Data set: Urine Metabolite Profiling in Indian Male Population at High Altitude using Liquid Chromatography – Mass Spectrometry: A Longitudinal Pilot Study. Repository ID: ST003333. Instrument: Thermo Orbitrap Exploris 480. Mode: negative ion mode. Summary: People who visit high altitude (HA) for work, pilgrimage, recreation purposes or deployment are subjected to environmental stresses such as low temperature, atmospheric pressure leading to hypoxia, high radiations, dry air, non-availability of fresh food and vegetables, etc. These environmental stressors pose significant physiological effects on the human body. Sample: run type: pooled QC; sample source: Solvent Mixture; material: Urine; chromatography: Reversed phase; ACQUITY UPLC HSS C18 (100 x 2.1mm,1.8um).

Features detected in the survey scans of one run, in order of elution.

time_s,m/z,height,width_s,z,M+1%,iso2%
76,237.0065,3.6e6,4,-,-,-
76,236.9701,3.0e6,5,-,-,-
77,292.9573,5.2e6,7,-,-,-
77,248.9676,2.7e6,6,-,-,-
78,171.0405,1.2e7,5,1,7,-
78,206.0484,1.1e7,3,1,18,-
78,117.0190,1.0e7,3,-,-,-
78,369.0059,7.9e6,5,1,16,-
78,180.0520,4.9e6,5,-,-,-
78,270.9754,3.8e6,6,-,-,-
78,100.0402,2.5e6,7,-,-,-
78,127.0510,2.4e6,7,-,-,-
79,232.0275,1.4e7,5,1,9,-
79,206.9960,5.3e6,6,-,-,-
79,206.9597,4.5e6,5,-,-,-
79,430.0754,4.1e6,5,-,-,-
79,159.0657,3.6e6,14,-,-,-
80,506.1242,6.9e6,5,1,20,-
80,129.0209,4.3e6,5,-,-,-
80,354.0267,3.4e6,6,-,-,-
80,286.0637,2.5e6,12,-,-,-
81,119.0347,2.0e7,8,-,-,-
81,359.0968,1.1e7,7,1,21,-
81,126.0306,9.6e6,8,-,-,-
81,120.0122,4.1e6,10,-,-,-
81,457.0641,3.2e6,7,-,-,-
81,236.0588,3.0e6,7,-,-,-
81,173.0034,2.6e6,9,-,-,-
82,174.0764,5.6e6,4,-,-,-
82,125.0241,5.1e6,6,-,-,-
82,187.0241,3.9e6,13,-,-,-
82,226.3896,2.3e6,8,-,-,-
83,302.0505,1.7e7,7,1,16,-
83,411.0585,1.6e7,6,1,17,5
83,418.0280,1.5e7,7,1,14,4
83,344.0099,8.1e6,5,-,-,-
83,567.1114,2.9e6,4,-,-,-
83,323.0178,2.5e6,5,-,-,-
83,420.0588,2.4e6,4,-,-,-
84,544.0590,1.1e7,4,1,17,-
84,470.0412,1.0e7,4,1,16,-
84,320.9579,7.8e6,6,-,-,-
84,342.9396,3.8e6,6,-,-,-
84,220.9753,2.9e6,7,-,-,-
84,446.9891,2.5e6,4,-,-,-
84,509.0254,2.2e6,5,-,-,-
85,401.0490,4.9e6,6,-,-,-
85,263.0081,4.3e6,6,-,-,-
85,527.0803,3.3e6,5,1,21,-
86,112.0514,6.5e6,4,-,-,-
86,148.9909,3.4e6,6,-,-,-
86,105.0013,3.2e6,6,-,-,-
86,285.0715,3.1e6,7,1,13,-
86,180.0659,2.3e6,8,-,-,-
87,133.0502,1.9e7,12,-,-,-
87,479.0152,1.3e7,5,1,13,10
87,287.0397,5.1e6,9,1,18,-
87,648.0998,3.7e6,4,1,21,-
87,286.1033,2.7e6,13,-,-,-
87,550.1328,2.4e6,4,-,-,-
88,119.0347,1.7e7,17,-,-,-
88,279.0710,8.3e6,7,1,11,-
88,317.0502,6.7e6,5,-,-,-
88,167.0343,6.4e6,15,-,-,-
88,175.0241,5.6e6,6,-,-,-
88,103.0398,5.1e6,3,-,-,-
88,280.0849,4.7e6,6,-,-,-
88,223.0272,3.1e6,8,-,-,-
88,500.9971,3.0e6,5,-,-,-
88,157.0137,2.5e6,5,-,-,-
89,218.0661,8.6e6,9,1,8,-
89,257.0768,7.9e6,14,1,12,-
89,143.0345,4.5e6,8,-,-,-
89,245.1133,3.0e6,11,1,18,-
89,181.0711,2.9e6,5,-,-,-
89,204.0869,2.3e6,6,-,-,-
90,418.1086,1.1e7,7,-,-,-
90,101.0242,5.7e6,12,-,-,-
90,275.0696,4.2e6,6,1,11,-
90,162.0224,3.9e6,7,-,-,-
90,641.2024,2.8e6,6,1,24,-
90,373.0366,2.8e6,6,-,-,-
90,325.9998,2.4e6,7,-,-,-
91,126.0306,1.0e7,12,-,-,-
91,112.0514,6.2e6,44,-,-,-
91,172.0609,5.9e6,7,1,10,-
91,192.9606,3.9e6,4,-,-,-
91,250.0745,3.2e6,6,-,-,-
92,197.0672,1.5e7,14,1,8,10
92,181.0711,2.8e6,68,-,-,-
93,323.0179,5.3e6,5,-,-,-
93,285.9685,3.0e6,4,-,-,-
93,234.9909,2.7e6,6,-,-,-
93,289.0554,2.5e6,12,-,-,-
93,301.0554,2.3e6,7,-,-,-
94,126.0306,9.0e6,9,-,-,-
94,250.0380,8.3e6,5,-,-,-
94,329.0502,6.7e6,7,-,-,-
94,449.0312,5.0e6,5,-,-,-
94,151.0607,4.8e6,23,-,-,-
